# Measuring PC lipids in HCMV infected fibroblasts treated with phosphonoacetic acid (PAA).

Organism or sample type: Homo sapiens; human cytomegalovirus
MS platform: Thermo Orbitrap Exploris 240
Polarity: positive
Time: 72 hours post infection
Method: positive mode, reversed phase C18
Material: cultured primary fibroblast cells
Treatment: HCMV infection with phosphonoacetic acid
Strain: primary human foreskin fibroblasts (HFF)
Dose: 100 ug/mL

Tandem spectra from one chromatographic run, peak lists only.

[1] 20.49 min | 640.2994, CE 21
# Product m/z	abundance
102.1276	100
103.1310	34
333.2369	14
527.9034	14
538.5359	16

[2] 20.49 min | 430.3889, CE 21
# Product m/z	abundance
60.0809	10
63.9941	6
64.9772	9
98.9845	8
147.8087	7
158.9640	100
254.8288	7

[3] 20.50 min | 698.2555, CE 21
# Product m/z	abundance
77.9902	20
86.0300	19
102.1278	21
221.0849	44
239.0955	35
295.1025	30
295.3473	19
314.7834	20
361.9549	20
485.9126	20
698.2562	100

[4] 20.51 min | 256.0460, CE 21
# Product m/z	abundance
125.1075	10
194.0092	62
256.0461	100

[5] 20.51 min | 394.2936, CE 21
# Product m/z	abundance
150.0268	49
171.8484	46
195.1229	43
209.1173	100
229.7509	37
279.0672	37

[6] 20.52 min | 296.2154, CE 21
# Product m/z	abundance
90.9767	1
125.1073	21
207.1856	44
296.2155	100

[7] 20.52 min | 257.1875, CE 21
# Product m/z	abundance
90.9278	1
134.9422	1
167.8382	1
195.0127	2
196.0057	1
196.0181	1
257.1876	100

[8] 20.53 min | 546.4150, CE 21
# Product m/z	abundance
70.0111	28
106.0575	33
133.8370	31
156.1384	100
156.9169	30
296.2698	37

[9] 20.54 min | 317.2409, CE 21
# Product m/z	abundance
65.8987	7
102.1277	100
105.9340	6
146.0199	8
169.9977	7
191.8638	7
308.7628	8

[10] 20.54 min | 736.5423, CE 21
# Product m/z	abundance
92.9449	3
495.2640	3
551.3263	9
602.6368	3
607.3886	11
624.9763	3
663.4537	13
736.5422	100

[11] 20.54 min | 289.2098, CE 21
# Product m/z	abundance
52.1471	9
59.3068	8
79.8081	10
84.6444	10
88.1121	100
97.3782	9
130.7779	10
199.4197	11
231.1547	9
284.1854	10

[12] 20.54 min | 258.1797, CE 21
# Product m/z	abundance
146.8335	4
196.0052	8
203.0854	16
208.8745	3
258.1789	100

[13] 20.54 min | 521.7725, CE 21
# Product m/z	abundance
70.1029	30
81.8789	25
330.8449	100
426.2834	26
433.4194	28
464.3423	28
470.2503	28
521.7729	72

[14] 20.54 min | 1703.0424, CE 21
# Product m/z	abundance
193.6213	81
322.7127	71
351.5911	69
1043.2396	100
1320.6992	79

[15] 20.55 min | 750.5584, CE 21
# Product m/z	abundance
88.1120	100
750.5583	55

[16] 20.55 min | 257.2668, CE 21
# Product m/z	abundance
86.9749	1
87.8943	1
120.0364	1
132.8889	1
195.0126	4
196.0053	2
203.0854	5
207.8414	1
223.8768	1
257.2668	100

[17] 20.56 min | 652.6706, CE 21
# Product m/z	abundance
88.1120	100
101.8813	6
118.1289	7
129.1321	6
186.8392	6
201.1422	7
201.8913	7
206.9204	6
390.8756	7
411.7859	8
414.3172	8
419.7858	6
565.5689	10
593.5941	8
652.6729	36

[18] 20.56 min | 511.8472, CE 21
# Product m/z	abundance
86.0085	71
89.0598	100
154.8613	68
406.7939	73
469.8004	91
472.0211	80

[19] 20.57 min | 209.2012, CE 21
# Product m/z	abundance
149.0233	4
167.0338	1
209.2011	100

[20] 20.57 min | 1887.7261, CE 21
# Product m/z	abundance
171.5305	75
188.0796	87
278.6868	92
382.8841	80
396.5896	86
398.0984	82
437.8523	90
474.7995	90
502.1646	90
651.3468	100
724.2401	81
824.7803	94
1006.4331	93
1269.8833	91

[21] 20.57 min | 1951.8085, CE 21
# Product m/z	abundance
151.1385	90
381.8250	82
394.9265	80
627.3331	86
747.4299	90
967.4323	89
1055.4684	87
1109.3253	100

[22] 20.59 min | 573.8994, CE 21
# Product m/z	abundance
69.9103	83
75.1035	85
89.9611	76
101.9849	100
103.9913	89
117.0067	83
141.0426	92
144.0197	93
234.2117	96
540.3734	94
543.2675	90

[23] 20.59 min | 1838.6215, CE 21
# Product m/z	abundance
169.4905	75
194.9315	78
235.1144	71
312.1917	71
405.8925	79
434.5217	72
605.7844	71
699.6172	82
928.6298	77
1004.8586	89
1503.6967	100

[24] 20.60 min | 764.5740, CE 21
# Product m/z	abundance
102.1277	100
764.5740	36

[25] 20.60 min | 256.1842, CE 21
# Product m/z	abundance
88.0755	1
125.1071	1
194.0093	4
256.1840	100

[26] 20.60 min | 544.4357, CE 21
# Product m/z	abundance
64.9775	37
158.9644	44
227.0836	100
291.1678	41
382.4582	35
425.2611	37

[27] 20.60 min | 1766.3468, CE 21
# Product m/z	abundance
193.9861	76
235.9432	79
404.4748	89
780.4608	97
1665.6128	100

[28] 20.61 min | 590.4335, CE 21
# Product m/z	abundance
66.0974	15
76.0254	14
84.9213	15
84.9443	15
102.1276	100
104.8686	16
292.9604	14
330.8462	25
572.2375	15
590.4319	25

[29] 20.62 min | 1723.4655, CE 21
# Product m/z	abundance
176.8053	78
186.4987	71
188.4292	90
342.7644	84
499.5194	87
831.8082	85
996.7170	97
1162.4789	100

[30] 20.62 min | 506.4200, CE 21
# Product m/z	abundance
88.9871	94
101.1188	92
107.8930	97
236.2064	94
296.1961	89
333.1867	89
424.1931	89
430.9395	100

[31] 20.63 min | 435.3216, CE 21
# Product m/z	abundance
51.6340	25
60.4340	24
61.2932	26
63.1388	34
64.1889	23
66.4153	22
74.2163	26
106.4365	23
118.7859	23
173.9504	31
302.4652	29
373.4232	31
435.3236	100

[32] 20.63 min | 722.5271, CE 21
# Product m/z	abundance
143.1232	3
158.9637	3
225.7745	3
232.1540	3
334.1410	2
495.2657	7
551.3288	18
591.0310	3
607.3906	30
640.9863	3
663.4537	30
722.5267	100

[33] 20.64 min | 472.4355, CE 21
# Product m/z	abundance
74.0660	56
90.0270	65
102.1280	100
183.8410	54
248.0639	54

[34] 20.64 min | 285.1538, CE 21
# Product m/z	abundance
116.9660	35
134.9459	7
159.0129	59
189.8425	8
201.0599	44
241.0914	27
243.1067	75
285.1539	100

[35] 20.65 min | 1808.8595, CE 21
# Product m/z	abundance
192.2688	85
218.6140	98
226.1174	93
256.1314	97
271.0099	90
284.5190	93
310.2670	94
320.3515	98
447.2074	100
468.5092	96
607.5084	93
639.7397	94

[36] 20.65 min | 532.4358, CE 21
# Product m/z	abundance
61.9719	28
64.9774	29
102.9677	27
142.1161	30
142.1226	100
151.9683	26
503.9214	30

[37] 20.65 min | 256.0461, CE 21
# Product m/z	abundance
125.1074	12
194.0093	60
256.0461	100

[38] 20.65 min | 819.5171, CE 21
# Product m/z	abundance
156.1382	38
156.1749	100
169.1377	55
297.1864	43
361.3735	45
398.4039	39
721.6526	42

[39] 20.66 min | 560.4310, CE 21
# Product m/z	abundance
108.9017	54
170.1540	72
202.0901	100
298.7660	67
352.2533	61

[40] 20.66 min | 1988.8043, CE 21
# Product m/z	abundance
209.2086	76
230.6572	75
291.2580	69
388.5335	83
691.7518	78
1436.8475	72
1720.2831	100
